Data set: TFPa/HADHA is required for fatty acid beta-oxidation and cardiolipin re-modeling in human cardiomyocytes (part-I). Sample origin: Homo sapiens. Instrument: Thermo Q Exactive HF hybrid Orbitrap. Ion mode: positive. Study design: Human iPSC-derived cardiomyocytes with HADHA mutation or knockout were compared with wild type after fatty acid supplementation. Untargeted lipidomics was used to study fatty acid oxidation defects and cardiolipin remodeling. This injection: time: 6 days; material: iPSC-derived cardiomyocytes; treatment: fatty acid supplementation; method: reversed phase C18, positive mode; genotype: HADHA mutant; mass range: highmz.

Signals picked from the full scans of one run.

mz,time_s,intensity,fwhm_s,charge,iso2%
1505.4350,537,1.1e6,7,2,-
1516.4274,537,7.5e5,6,2,-
1515.9251,538,2.0e6,9,1,52
1573.8840,538,5.5e5,5,1,100
1518.9415,538,5.6e5,6,-,-
1507.9545,538,3.9e5,5,-,-
1507.4514,539,4.7e5,5,-,-
1518.4427,540,4.8e5,6,-,-
1493.0221,540,4.5e6,4,1,40
1475.9938,540,4.4e6,4,1,43
1497.9758,540,3.3e6,6,1,46
1519.9569,540,1.4e6,5,1,40
1541.9419,540,8.3e5,5,1,45
1469.9391,549,8.3e5,3,1,-
1491.9272,549,6.1e5,4,1,-
1425.9798,551,3.2e6,6,1,42
1443.0073,551,3.1e6,5,1,42
1447.9619,551,2.3e6,6,1,-
1473.9759,554,1.8e7,5,1,46
1497.4635,554,6.9e5,6,2,-
1506.9477,554,6.5e5,7,-,-
1469.0226,555,3.0e7,4,1,44
1495.9545,555,3.6e6,7,1,-
1496.4602,555,1.1e6,6,-,-
1507.9525,555,9.8e5,6,-,-
1508.4547,555,6.3e5,6,-,-
1489.9432,555,4.4e5,5,1,-
1577.9029,555,4.2e5,10,-,-
1451.9964,555,3.0e7,4,1,42
1517.9407,556,1.8e6,9,1,52
1507.4507,556,1.1e6,6,-,-
1518.4418,556,8.3e5,7,2,-
1575.8992,556,5.4e5,10,1,-
1508.9598,556,4.1e5,9,-,-
1481.0213,558,4.4e5,7,1,-
1478.0078,559,2.8e6,8,1,45
1509.4664,559,3.6e5,8,1,-
1495.0382,559,2.9e6,7,1,35
1499.9910,559,1.8e6,8,1,47
1521.9724,559,8.9e5,5,1,42
1543.9582,559,4.8e5,6,1,54
1449.9783,571,7.6e5,6,-,-
1499.9811,572,1.0e6,7,-,-
1479.0048,572,8.6e5,6,-,-
1445.0227,572,8.5e5,4,1,39
1427.9954,572,8.2e5,4,1,44
1450.9820,572,6.4e5,6,-,-
1520.4583,572,4.4e5,6,-,-
1454.0118,573,6.5e6,5,1,41
1471.0382,573,6.3e6,5,1,42
1475.9920,573,4.5e6,6,1,48
1497.9715,573,2.1e6,6,1,-
1519.9564,573,1.4e6,7,1,53
1508.9638,573,3.9e5,6,2,-
1498.4761,573,4.9e5,5,1,-
1578.9182,574,5.1e5,8,1,48
1577.9152,574,5.3e5,8,-,-
1480.0243,576,9.6e5,7,1,38
1497.0542,576,9.2e5,6,-,-
1502.0077,576,7.3e5,8,1,-
1498.0580,578,5.7e5,7,-,-
1523.9881,578,3.8e5,7,1,-
1478.0112,593,5.0e5,6,1,51
1456.0301,593,4.8e5,6,1,40
1473.0571,593,4.5e5,6,1,37
1810.5132,615,3.7e5,4,1,84
1632.4334,619,5.0e5,3,1,65
1658.4486,619,1.0e6,3,1,68
1684.4635,621,1.7e6,4,1,72
1736.4942,622,2.8e6,4,1,76
1710.4789,622,2.6e6,3,1,72
1731.5395,622,4.0e5,3,1,77
1705.5241,622,3.7e5,3,1,80
1762.5095,624,2.1e6,4,1,77
1788.5245,624,9.4e5,4,1,72
1814.5445,635,5.7e5,4,1,85
1788.5286,635,4.8e5,3,1,82
1840.5597,635,4.3e5,5,1,88
1738.5071,640,5.1e5,2,1,-
1764.5203,641,1.0e6,2,1,-
1662.4771,641,2.1e6,3,1,69
1790.5379,641,7.7e5,3,1,-
1817.5578,641,4.3e5,5,-,-
1688.4930,642,5.4e6,4,1,72
1657.5218,642,8.7e5,4,1,65
1686.5489,643,7.3e5,4,1,-
1740.5240,644,1.1e7,4,1,73
1714.5086,644,9.3e6,5,1,73
1735.5697,644,5.2e6,4,1,79
1709.5542,644,5.0e6,4,1,73
1761.5845,644,3.1e6,4,1,79
1683.5385,644,2.7e6,4,1,72
1766.5390,645,6.6e6,4,1,79
1770.5517,645,7.4e5,4,1,4
1792.5551,646,3.0e6,5,1,80
1787.6003,646,9.0e5,4,1,81
1818.5720,648,7.0e5,5,1,81
1844.5905,653,5.6e5,4,1,86
1870.6059,654,4.4e5,4,1,88
1718.5402,666,1.8e6,4,1,74
